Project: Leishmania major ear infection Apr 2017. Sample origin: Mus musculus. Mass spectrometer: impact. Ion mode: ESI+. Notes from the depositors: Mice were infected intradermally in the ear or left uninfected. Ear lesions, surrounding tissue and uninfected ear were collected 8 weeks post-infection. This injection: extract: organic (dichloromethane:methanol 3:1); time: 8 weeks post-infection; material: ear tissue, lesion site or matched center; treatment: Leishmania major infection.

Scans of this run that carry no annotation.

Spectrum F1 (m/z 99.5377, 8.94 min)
    (74.9856,12)
    (79.0062,5)
    (79.0239,7)
    (81.0597,3)
    (86.0249,5)
    (87.0122,48)
    (88.0113,35)
    (88.0310,19)
    (90.9547,37)
    (92.9551,4)
    (96.0161,93)
    (97.0159,100)
    (98.0149,17)

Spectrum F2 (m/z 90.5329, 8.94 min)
    (76.0029,30)
    (77.0216,39)
    (79.0238,77)
    (87.0115,100)
    (88.0112,48)
    (88.0307,61)

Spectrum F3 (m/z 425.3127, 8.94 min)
    (84.9676,42)
    (86.1025,89)
    (98.9914,29)
    (104.1141,40)
    (136.9361,100)
    (154.9469,74)
    (162.9486,30)
    (172.9571,66)
    (180.9614,70)
    (184.0774,46)
    (190.9643,67)
    (198.9704,88)
    (216.9807,43)
    (258.0496,28)
    (264.2693,38)
    (343.1947,45)
    (416.3092,30)
    (425.3111,38)

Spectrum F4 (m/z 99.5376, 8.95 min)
    (79.0070,14)
    (79.0265,6)
    (84.9520,4)
    (87.0119,58)
    (88.0115,25)
    (88.0316,18)
    (89.0089,12)
    (90.9550,33)
    (96.0160,100)
    (97.0168,77)
    (97.0365,13)
    (98.0128,23)

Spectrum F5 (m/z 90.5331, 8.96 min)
    (78.0080,10)
    (83.0057,6)
    (84.0109,9)
    (84.9528,7)
    (87.0117,100)
    (88.0107,21)
    (88.0294,62)

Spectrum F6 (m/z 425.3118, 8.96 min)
    (86.1043,72)
    (95.0909,19)
    (102.9750,23)
    (104.1136,20)
    (118.9256,43)
    (136.9384,49)
    (154.9483,91)
    (172.9532,43)
    (180.9623,44)
    (184.0754,45)
    (190.9667,37)
    (198.9720,100)
    (214.9178,20)
    (216.9834,70)
    (264.2701,51)
    (339.2224,20)
    (343.1922,20)
    (416.3053,22)

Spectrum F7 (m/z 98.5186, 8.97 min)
    (74.9456,8)
    (74.9564,5)
    (86.0112,7)
    (86.9159,4)
    (87.0116,94)
    (87.0437,4)
    (88.0115,11)
    (88.0315,11)
    (88.0786,5)
    (89.9582,4)
    (90.9549,29)
    (94.0175,4)
    (96.0156,100)
    (97.0143,22)

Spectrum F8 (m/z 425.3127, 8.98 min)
    (81.0768,24)
    (82.0709,36)
    (84.9668,25)
    (86.1030,55)
    (93.0777,24)
    (95.0925,41)
    (104.1124,22)
    (125.0043,33)
    (136.9369,68)
    (154.9465,100)
    (172.9568,64)
    (180.9591,76)
    (184.0760,32)
    (190.9695,54)
    (198.9722,36)
    (216.9813,71)
    (264.2731,45)
    (416.3062,44)

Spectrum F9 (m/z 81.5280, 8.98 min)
    (76.5229,100)
    (77.5226,5)
    (78.5198,5)
    (79.0139,4)
    (79.0255,10)

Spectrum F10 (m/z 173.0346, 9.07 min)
    (79.0065,10)
    (84.9655,28)
    (90.9110,9)
    (97.9710,16)
    (99.0093,84)
    (104.0167,11)
    (107.9601,16)
    (108.9933,11)
    (117.0210,10)
    (118.9163,8)
    (122.0254,100)
    (127.0047,24)
    (131.9314,17)
    (132.0100,32)
    (137.9677,9)
    (145.0114,8)
    (146.0701,9)
    (150.0191,62)

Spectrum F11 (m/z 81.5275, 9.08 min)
    (76.3957,2)
    (76.5228,100)
    (78.2184,2)
    (78.5202,4)
    (79.0261,2)

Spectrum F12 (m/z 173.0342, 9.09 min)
    (80.9996,31)
    (84.9674,64)
    (90.9088,20)
    (97.0163,14)
    (99.0081,80)
    (102.9560,17)
    (104.0129,11)
    (107.9536,12)
    (108.9887,28)
    (122.0255,100)
    (123.0266,13)
    (125.9711,17)
    (127.0043,35)
    (132.0096,29)
    (145.9986,12)
    (150.0217,28)
    (150.9860,11)
    (159.9719,14)

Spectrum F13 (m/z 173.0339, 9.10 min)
    (80.9992,12)
    (84.9670,40)
    (97.0130,21)
    (99.0108,60)
    (102.9557,8)
    (102.9773,12)
    (104.0145,20)
    (106.0293,9)
    (110.9105,9)
    (115.9766,11)
    (118.9657,7)
    (122.0243,100)
    (126.9797,13)
    (127.0037,10)
    (130.9733,10)
    (132.0085,35)
    (142.9877,7)
    (150.0180,36)

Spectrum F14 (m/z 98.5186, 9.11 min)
    (75.0047,7)
    (78.0061,15)
    (78.9895,6)
    (84.0088,6)
    (86.0043,8)
    (87.0104,90)
    (88.0106,23)
    (88.9598,7)
    (89.9478,5)
    (90.9550,31)
    (96.0149,100)
    (97.0176,25)

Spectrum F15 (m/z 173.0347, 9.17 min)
    (79.0029,26)
    (80.9992,35)
    (84.9660,25)
    (88.0227,12)
    (90.9078,15)
    (95.0129,12)
    (97.0141,16)
    (99.0098,61)
    (102.9794,18)
    (104.0140,20)
    (113.9675,15)
    (115.9863,17)
    (122.0257,100)
    (127.0030,50)
    (132.0081,21)
    (133.9386,12)
    (148.9812,24)
    (150.0174,70)

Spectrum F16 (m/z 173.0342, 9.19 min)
    (74.9385,10)
    (79.0049,15)
    (81.0003,16)
    (84.9655,36)
    (90.9110,12)
    (90.9568,7)
    (97.0142,38)
    (99.0106,98)
    (104.0160,22)
    (108.9927,12)
    (118.9888,12)
    (121.9953,8)
    (122.0246,100)
    (127.0066,22)
    (132.0099,34)
    (136.9705,8)
    (148.9778,13)
    (150.0179,61)

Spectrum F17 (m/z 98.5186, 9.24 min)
    (74.9422,3)
    (78.0082,20)
    (87.0109,100)
    (88.0075,6)
    (88.9628,4)
    (90.9533,36)
    (96.0163,79)
    (97.0164,19)

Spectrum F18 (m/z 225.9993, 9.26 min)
    (84.9661,16)
    (113.9702,14)
    (116.9767,24)
    (118.9477,21)
    (118.9728,18)
    (128.9563,10)
    (131.9820,12)
    (135.9499,14)
    (136.9551,27)
    (138.9678,21)
    (141.9630,11)
    (146.9688,14)
    (156.9823,31)
    (163.9455,30)
    (166.9654,11)
    (174.9885,100)
    (178.9531,11)
    (184.9733,37)

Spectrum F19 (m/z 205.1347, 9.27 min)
    (84.0511,11)
    (84.9672,100)
    (102.9780,8)
    (115.0133,9)
    (120.9877,8)
    (127.0367,18)
    (128.9461,9)
    (136.9413,8)
    (139.0337,9)
    (148.9703,10)
    (150.9463,10)
    (151.0216,13)
    (153.9375,11)
    (156.9576,12)
    (158.9958,26)
    (174.9877,47)
    (178.9457,13)
    (184.9686,23)

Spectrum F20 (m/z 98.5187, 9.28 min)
    (74.9443,7)
    (76.9402,5)
    (77.0180,4)
    (77.9664,4)
    (78.0069,7)
    (79.0079,5)
    (79.0264,7)
    (84.0114,5)
    (86.0124,19)
    (87.0113,100)
    (88.0108,12)
    (88.0290,7)
    (88.9597,5)
    (90.9542,16)
    (92.9424,5)
    (96.0149,83)
    (96.8988,5)
    (97.0149,13)

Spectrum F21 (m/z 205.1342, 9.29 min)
    (84.9654,100)
    (88.9572,10)
    (91.9701,9)
    (98.9870,11)
    (102.9761,19)
    (117.9638,11)
    (120.9566,10)
    (120.9857,18)
    (129.9741,11)
    (134.9517,12)
    (138.9973,14)
    (156.9709,22)
    (166.9625,11)
    (170.9321,14)
    (174.9886,74)
    (180.9571,10)
    (184.9767,20)
    (201.9234,14)

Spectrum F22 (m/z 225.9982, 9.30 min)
    (84.9651,20)
    (90.9552,54)
    (97.9778,18)
    (100.9477,16)
    (104.9670,25)
    (114.9798,16)
    (116.9771,37)
    (118.9481,47)
    (128.9420,26)
    (128.9541,20)
    (131.9770,28)
    (136.9607,39)
    (138.9725,28)
    (156.9784,25)
    (158.9944,27)
    (174.9890,100)
    (178.9901,17)
    (184.9753,87)

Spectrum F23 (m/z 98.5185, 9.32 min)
    (78.0058,4)
    (82.9804,4)
    (83.0007,3)
    (83.9595,4)
    (84.0083,9)
    (86.0114,5)
    (86.9481,8)
    (87.0116,100)
    (88.0111,13)
    (88.9598,4)
    (90.9540,27)
    (96.0163,81)

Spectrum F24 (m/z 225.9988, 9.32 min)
    (74.9612,9)
    (90.9522,16)
    (97.0148,14)
    (97.9730,10)
    (101.9902,9)
    (114.9760,10)
    (118.9491,29)
    (120.9613,11)
    (136.9538,8)
    (138.9704,12)
    (141.9658,10)
    (146.9656,9)
    (156.9778,12)
    (163.9436,9)
    (174.9038,10)
    (174.9883,100)
    (184.9718,34)
    (186.9604,8)

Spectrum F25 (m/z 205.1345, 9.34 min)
    (84.9655,100)
    (102.9621,11)
    (106.9973,11)
    (113.9708,13)
    (115.0627,12)
    (120.9606,13)
    (120.9896,13)
    (122.9568,13)
    (131.9747,12)
    (139.0080,12)
    (146.9673,12)
    (151.9625,15)
    (152.9728,15)
    (160.9466,13)
    (163.0386,14)
    (174.9907,45)
    (184.9766,44)
    (194.9308,16)

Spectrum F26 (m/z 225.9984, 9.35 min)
    (90.9534,24)
    (102.9757,17)
    (114.9795,13)
    (118.9495,50)
    (119.9579,29)
    (119.9791,13)
    (131.9795,14)
    (135.9491,17)
    (136.9622,39)
    (145.9328,18)
    (156.9801,28)
    (158.9949,15)
    (163.9457,22)
    (166.9570,12)
    (174.9914,100)
    (175.9873,15)
    (184.9725,67)
    (193.0001,14)

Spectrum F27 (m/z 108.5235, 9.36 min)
    (75.0071,12)
    (78.0072,6)
    (81.0403,10)
    (86.0149,11)
    (87.0112,86)
    (90.9545,13)
    (91.9527,4)
    (93.0146,8)
    (94.0136,10)
    (95.0150,15)
    (95.9662,7)
    (96.0151,100)
    (97.0088,5)
    (97.0187,7)
    (97.9614,6)
    (99.9546,12)
    (100.9624,6)

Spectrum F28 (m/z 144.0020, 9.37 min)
    (74.9409,14)
    (79.0034,21)
    (83.0317,9)
    (84.9672,56)
    (97.0147,42)
    (97.9790,12)
    (99.0100,43)
    (102.9765,18)
    (104.0166,10)
    (109.0291,12)
    (110.0274,15)
    (117.0182,9)
    (118.9983,8)
    (120.0131,12)
    (120.9915,12)
    (121.9717,71)
    (122.0246,100)
    (125.9916,10)

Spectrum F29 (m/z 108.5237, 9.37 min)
    (75.0047,13)
    (78.0057,5)
    (84.0119,15)
    (87.0104,100)
    (88.9577,4)
    (89.9608,5)
    (89.9741,6)
    (90.9538,4)
    (93.0147,17)
    (95.0184,50)
    (96.0153,59)
    (97.0159,9)
    (99.9541,23)
    (100.9485,7)
    (104.0022,6)
    (105.0075,4)

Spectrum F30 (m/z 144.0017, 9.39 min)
    (79.0069,20)
    (81.0003,7)
    (84.9472,9)
    (84.9674,100)
    (85.9758,8)
    (97.0133,43)
    (97.9957,7)
    (99.0095,51)
    (99.0533,8)
    (104.0167,15)
    (107.0514,7)
    (109.0029,16)
    (112.9881,7)
    (118.9781,9)
    (119.9642,8)
    (120.0285,26)
    (121.9720,29)
    (122.0249,21)

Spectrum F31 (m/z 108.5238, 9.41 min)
    (75.0008,12)
    (77.0145,7)
    (80.0224,9)
    (86.0155,23)
    (87.0115,100)
    (90.9503,13)
    (94.9982,8)
    (95.0187,22)
    (96.0146,81)
    (97.0163,16)
    (98.0204,5)
    (99.9566,12)
    (105.0192,12)
    (106.0226,5)
    (106.9691,16)

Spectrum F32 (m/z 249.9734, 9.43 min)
    (84.9666,9)
    (135.9565,10)
    (142.9223,11)
    (158.9767,9)
    (160.9497,8)
    (168.9229,8)
    (171.1857,9)
    (174.9904,45)
    (175.9888,9)
    (184.9702,9)
    (185.9296,27)
    (186.9517,11)
    (203.9419,100)
    (204.9428,15)
    (206.9474,10)
    (208.9482,27)
    (226.9586,11)
    (234.9540,12)

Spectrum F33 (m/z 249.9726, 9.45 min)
    (86.9999,9)
    (167.9210,26)
    (168.9260,19)
    (173.9377,15)
    (174.9903,19)
    (184.9760,14)
    (186.9406,15)
    (190.9346,12)
    (191.9479,10)
    (199.9369,11)
    (201.9444,9)
    (203.9433,100)
    (204.9498,15)
    (205.9360,27)
    (208.9464,19)
    (210.9474,11)
    (211.9236,11)
    (226.9631,11)

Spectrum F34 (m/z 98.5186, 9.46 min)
    (78.0079,24)
    (86.0140,8)
    (86.8739,10)
    (87.0124,57)
    (90.9532,21)
    (90.9999,12)
    (93.0038,6)
    (96.0161,100)
    (96.1110,4)
    (97.0171,21)

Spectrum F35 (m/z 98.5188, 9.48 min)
    (75.0051,7)
    (76.0085,13)
    (77.0096,9)
    (78.0061,29)
    (79.0085,11)
    (84.0109,8)
    (87.0109,82)
    (88.0079,11)
    (90.9550,31)
    (91.9554,3)
    (95.0266,8)
    (96.0159,100)
    (97.0164,23)

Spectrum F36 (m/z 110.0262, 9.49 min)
    (78.0053,7)
    (86.0144,4)
    (87.0112,100)
    (88.0108,6)
    (90.9543,6)
    (95.0194,4)
    (96.0161,67)
    (97.0167,7)
    (98.0156,2)
    (99.9526,11)
    (104.0026,3)
    (105.0205,11)
    (106.0190,6)

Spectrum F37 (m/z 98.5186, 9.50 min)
    (75.0040,7)
    (78.0053,11)
    (79.0033,4)
    (86.0163,5)
    (87.0112,79)
    (88.0088,7)
    (88.9383,2)
    (89.9706,4)
    (90.9537,32)
    (93.9633,4)
    (94.9958,5)
    (95.0197,4)
    (96.0158,100)
    (97.0153,9)

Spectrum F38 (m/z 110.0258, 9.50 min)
    (78.0064,5)
    (79.0065,4)
    (83.0023,2)
    (84.0103,4)
    (86.0147,3)
    (87.0109,100)
    (88.0131,3)
    (88.0293,2)
    (90.9549,4)
    (95.0187,3)
    (96.0159,82)
    (97.0168,5)
    (97.0341,2)
    (99.9543,5)
    (105.0191,3)
    (106.0207,10)
    (107.0190,3)

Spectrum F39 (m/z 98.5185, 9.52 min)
    (74.9832,4)
    (84.0104,4)
    (87.0107,100)
    (88.0123,7)
    (88.9589,8)
    (89.0012,6)
    (89.9975,2)
    (90.9536,32)
    (91.0845,5)
    (95.0189,11)
    (95.8918,3)
    (96.0163,86)
    (96.0872,2)
    (97.0159,20)

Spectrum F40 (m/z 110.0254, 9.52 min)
    (78.0057,8)
    (86.0134,5)
    (87.0109,100)
    (88.0130,4)
    (90.9517,5)
    (96.0160,84)
    (97.0177,9)
    (99.9539,11)
    (105.0209,11)
    (106.0199,6)
    (107.0198,2)

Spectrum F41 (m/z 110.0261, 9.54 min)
    (78.0068,7)
    (86.0123,3)
    (87.0112,100)
    (88.0108,7)
    (90.9556,5)
    (96.0159,95)
    (97.0161,7)
    (99.0205,2)
    (99.9540,10)
    (104.0022,2)
    (105.0208,12)
    (106.0211,6)

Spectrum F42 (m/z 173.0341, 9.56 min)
    (79.0017,11)
    (84.9665,79)
    (89.9469,29)
    (90.9101,13)
    (90.9543,10)
    (94.0498,12)
    (99.0079,100)
    (107.9408,10)
    (107.9533,16)
    (118.9875,17)
    (120.9872,12)
    (122.0236,31)
    (127.0092,26)
    (128.8953,13)
    (133.9787,20)
    (141.9519,11)
    (145.0403,15)
    (148.9802,19)

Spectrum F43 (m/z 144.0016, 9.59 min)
    (79.0031,20)
    (81.0002,9)
    (84.9664,100)
    (86.1014,14)
    (90.9550,9)
    (90.9964,7)
    (97.0146,49)
    (99.0139,11)
    (102.9773,22)
    (104.1013,8)
    (118.9698,7)
    (120.0309,7)
    (120.9791,7)
    (121.9720,23)
    (122.0260,67)
    (124.9788,9)
    (131.9662,13)
    (140.0358,7)

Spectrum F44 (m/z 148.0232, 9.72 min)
    (79.0038,65)
    (81.0005,12)
    (88.9584,12)
    (88.9991,14)
    (90.9557,8)
    (97.0145,100)
    (99.0103,27)
    (106.9974,9)
    (107.9549,7)
    (114.9784,9)
    (120.0291,10)
    (122.0228,25)
    (123.9697,37)
    (124.0204,23)
    (125.0111,7)
    (133.9652,7)
    (135.0041,8)
    (142.0276,6)

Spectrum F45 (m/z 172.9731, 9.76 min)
    (84.9662,100)
    (89.9442,10)
    (90.8880,10)
    (97.0169,19)
    (97.9753,12)
    (99.0107,12)
    (106.0291,9)
    (108.9927,8)
    (113.9686,10)
    (117.0200,11)
    (118.0766,12)
    (122.0253,29)
    (125.9921,9)
    (131.0254,10)
    (131.0784,10)
    (138.9649,10)
    (142.9882,35)
    (148.9822,14)

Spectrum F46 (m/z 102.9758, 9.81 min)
    (77.0249,7)
    (79.0262,35)
    (84.9624,8)
    (85.9673,4)
    (88.0309,100)
    (90.0247,10)
    (92.9591,6)

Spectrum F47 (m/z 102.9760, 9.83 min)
    (79.0046,39)
    (79.0262,89)
    (84.9728,29)
    (88.0316,100)
    (93.0266,33)
    (97.0269,27)

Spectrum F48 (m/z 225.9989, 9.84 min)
    (84.9660,19)
    (90.9543,32)
    (97.9762,28)
    (113.9730,10)
    (118.9481,34)
    (127.9830,13)
    (135.9501,12)
    (136.9611,14)
    (156.9818,25)
    (158.9916,17)
    (174.9891,100)
    (175.9886,9)
    (176.9866,14)
    (184.9724,44)
    (185.9333,9)
    (202.9838,11)
    (203.9413,16)
    (204.9493,12)

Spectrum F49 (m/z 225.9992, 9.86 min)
    (84.9670,24)
    (97.9734,19)
    (113.9690,31)
    (114.0252,11)
    (117.9820,32)
    (118.9479,21)
    (119.9615,13)
    (136.9611,24)
    (153.9641,19)
    (156.9805,27)
    (163.9440,17)
    (166.9650,12)
    (174.9900,100)
    (180.8920,11)
    (181.9549,22)
    (184.9751,84)
    (196.9363,11)
    (207.9897,14)

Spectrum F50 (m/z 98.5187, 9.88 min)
    (78.0061,44)
    (80.0411,13)
    (86.0123,13)
    (86.9976,17)
    (87.0109,100)
    (90.9529,43)
    (96.0166,87)
    (97.0172,16)

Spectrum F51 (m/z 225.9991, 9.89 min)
    (84.9692,23)
    (90.9513,25)
    (97.9761,35)
    (108.9628,16)
    (113.9704,16)
    (116.9773,27)
    (118.9725,17)
    (120.9550,19)
    (126.0029,16)
    (131.9779,19)
    (135.9494,18)
    (136.9586,42)
    (156.9816,42)
    (163.9438,17)
    (166.9624,15)
    (174.9904,100)
    (181.9528,45)
    (184.9724,89)

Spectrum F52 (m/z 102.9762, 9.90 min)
    (78.0257,31)
    (79.0252,84)
    (84.9658,41)
    (86.0304,92)
    (88.0295,100)
    (89.0816,24)
    (97.0088,18)
    (97.0356,100)
    (100.0107,33)
    (100.0325,19)

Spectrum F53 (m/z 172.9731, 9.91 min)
    (84.9655,100)
    (86.9668,12)
    (90.9943,10)
    (92.9539,8)
    (97.0131,9)
    (97.9761,13)
    (99.0091,21)
    (102.9767,10)
    (117.9537,10)
    (122.0251,25)
    (131.9334,10)
    (133.9850,13)
    (140.9502,9)
    (142.9858,11)
    (148.9870,20)
    (150.0136,30)
    (150.9439,9)
    (168.0217,13)

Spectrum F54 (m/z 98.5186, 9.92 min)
    (86.0125,8)
    (87.0112,100)
    (88.0117,8)
    (90.9568,14)
    (92.9181,3)
    (94.0157,8)
    (95.0186,7)
    (96.0156,85)

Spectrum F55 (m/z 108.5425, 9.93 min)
    (78.0081,17)
    (85.0179,17)
    (85.9505,4)
    (85.9953,5)
    (86.0134,29)
    (87.0109,100)
    (87.9511,7)
    (90.9395,5)
    (90.9528,5)
    (95.0210,5)
    (96.0143,53)
    (97.0025,7)
    (97.9971,5)
    (98.0200,4)
    (99.9564,16)
    (104.0005,6)
    (105.0192,16)

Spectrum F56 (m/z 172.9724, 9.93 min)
    (81.0006,8)
    (84.9667,100)
    (87.0507,9)
    (92.8972,10)
    (97.0109,10)
    (99.0113,47)
    (102.9762,16)
    (104.0130,16)
    (117.0210,8)
    (122.0230,53)
    (127.0031,9)
    (130.9429,11)
    (130.9644,8)
    (131.9112,8)
    (133.0115,11)
    (136.9387,12)
    (150.0161,28)
    (154.9708,9)

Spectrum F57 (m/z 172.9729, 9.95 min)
    (79.0074,8)
    (84.0869,8)
    (84.9666,100)
    (88.0141,7)
    (88.9590,10)
    (99.0102,13)
    (102.9748,13)
    (103.9845,9)
    (104.0147,7)
    (111.9869,7)
    (118.9540,14)
    (122.0242,23)
    (127.0028,24)
    (128.0116,7)
    (131.9781,12)
    (132.0112,11)
    (150.0171,14)
    (150.9661,8)

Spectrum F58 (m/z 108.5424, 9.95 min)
    (86.0141,9)
    (87.0110,100)
    (95.0211,19)
    (96.0141,70)
    (97.0037,5)
    (99.9527,6)
    (103.9994,28)
    (104.9991,9)
    (106.0756,4)

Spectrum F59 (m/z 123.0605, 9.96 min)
    (80.0581,52)
    (81.0388,9)
    (81.9432,6)
    (88.0314,14)
    (90.9535,8)
    (96.0425,5)
    (99.9546,22)
    (117.9516,8)
    (123.0619,100)

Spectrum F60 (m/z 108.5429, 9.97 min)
    (78.0055,11)
    (85.0115,11)
    (86.0130,28)
    (87.0116,100)
    (88.9551,10)
    (89.9706,4)
    (90.9529,27)
    (94.9979,19)
    (95.0195,20)
    (96.0168,90)
    (96.9991,13)
    (97.0133,17)
    (99.9538,33)
    (100.9467,11)
    (103.9963,9)
    (105.0203,18)
    (106.0193,8)

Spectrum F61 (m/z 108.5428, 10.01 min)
    (79.0221,11)
    (84.0121,10)
    (86.0250,10)
    (87.0114,73)
    (90.9552,18)
    (95.0187,10)
    (96.0168,100)
    (99.9530,10)
    (104.0025,22)
    (106.1356,4)
    (106.9666,7)

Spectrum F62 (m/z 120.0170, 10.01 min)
    (78.9925,17)
    (79.9952,5)
    (80.9990,10)
    (97.0010,100)
    (98.9558,6)
    (100.9503,8)
    (102.0145,7)
    (103.9954,11)
    (105.0560,10)
    (105.0768,23)
    (113.9673,14)
    (115.0133,8)

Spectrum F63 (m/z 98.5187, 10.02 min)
    (74.9549,5)
    (77.0234,8)
    (77.0964,4)
    (80.9798,6)
    (83.0780,6)
    (84.9548,4)
    (87.0117,100)
    (88.0085,9)
    (88.0296,9)
    (90.9558,31)
    (92.9533,5)
    (96.0165,62)
    (97.0182,35)

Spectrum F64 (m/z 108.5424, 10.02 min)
    (82.0158,13)
    (83.0049,12)
    (84.0072,13)
    (87.0110,79)
    (89.9698,12)
    (90.9534,21)
    (91.0317,15)
    (94.0149,12)
    (95.0169,11)
    (95.9956,5)
    (96.0165,100)
    (96.9860,8)
    (97.0070,9)
    (104.0044,35)
    (105.0194,29)
    (106.9695,12)

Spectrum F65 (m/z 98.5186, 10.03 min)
    (78.0054,8)
    (81.9453,8)
    (82.9966,6)
    (84.0124,10)
    (84.9566,7)
    (85.0695,4)
    (86.0156,6)
    (87.0119,100)
    (87.0878,7)
    (87.9453,3)
    (88.0078,6)
    (88.0307,22)
    (90.0693,10)
    (90.9555,28)
    (96.0154,68)
    (97.0013,5)

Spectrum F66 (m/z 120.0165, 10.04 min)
    (78.9914,51)
    (85.0258,6)
    (88.0323,15)
    (90.9561,7)
    (92.9558,9)
    (96.0101,11)
    (96.0190,14)
    (97.0013,100)
    (99.0088,12)
    (104.0028,12)
    (115.0093,10)
    (115.9718,13)

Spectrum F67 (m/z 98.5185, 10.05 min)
    (75.9978,6)
    (76.9847,7)
    (78.0122,10)
    (83.9841,4)
    (84.9531,4)
    (87.0114,100)
    (90.0065,5)
    (90.9544,34)
    (94.9977,5)
    (96.0152,57)

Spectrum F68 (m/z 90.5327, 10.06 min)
    (75.5039,13)
    (76.5220,100)
    (84.3040,13)
    (84.5056,12)
    (85.5264,32)
    (87.0579,5)
    (87.3698,6)
    (88.0289,19)

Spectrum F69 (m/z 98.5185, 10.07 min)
    (78.0070,6)
    (78.9843,4)
    (80.9796,5)
    (85.0108,12)
    (87.0099,95)
    (88.0101,8)
    (88.0262,8)
    (90.9539,29)
    (94.9477,6)
    (94.9967,12)
    (95.0208,17)
    (96.0155,100)
    (97.0161,16)

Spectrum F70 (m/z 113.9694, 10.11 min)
    (90.9540,100)
    (92.9548,13)
    (96.0092,14)
    (100.0340,7)
    (100.9500,21)
    (108.9641,17)
    (113.9677,10)

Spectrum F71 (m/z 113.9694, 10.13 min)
    (84.0165,8)
    (90.0082,7)
    (90.9552,100)
    (92.9593,4)
    (97.0033,5)
    (98.9813,8)
    (98.9976,4)
    (99.9917,6)
    (100.9513,16)
    (107.9539,7)
    (108.9638,31)

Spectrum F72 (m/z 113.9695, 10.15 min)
    (81.0629,7)
    (89.9556,6)
    (90.0269,4)
    (90.9544,100)
    (96.0167,5)
    (100.9493,29)
    (101.9490,3)
    (102.0225,7)
    (104.0051,7)
    (108.9646,25)
    (110.9792,4)
    (113.9691,7)

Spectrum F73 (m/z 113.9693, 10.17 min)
    (74.9468,3)
    (90.9543,100)
    (100.9486,15)
    (100.9732,2)
    (101.0225,5)
    (102.9460,6)
    (108.0166,6)
    (108.9635,25)
    (113.9714,14)

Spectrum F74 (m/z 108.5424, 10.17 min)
    (76.9858,8)
    (78.0065,8)
    (82.0706,7)
    (86.0032,10)
    (87.0116,100)
    (94.9954,7)
    (96.0148,74)
    (99.9545,9)
    (100.9802,6)
    (104.0028,9)
    (105.0185,9)
    (106.9705,4)
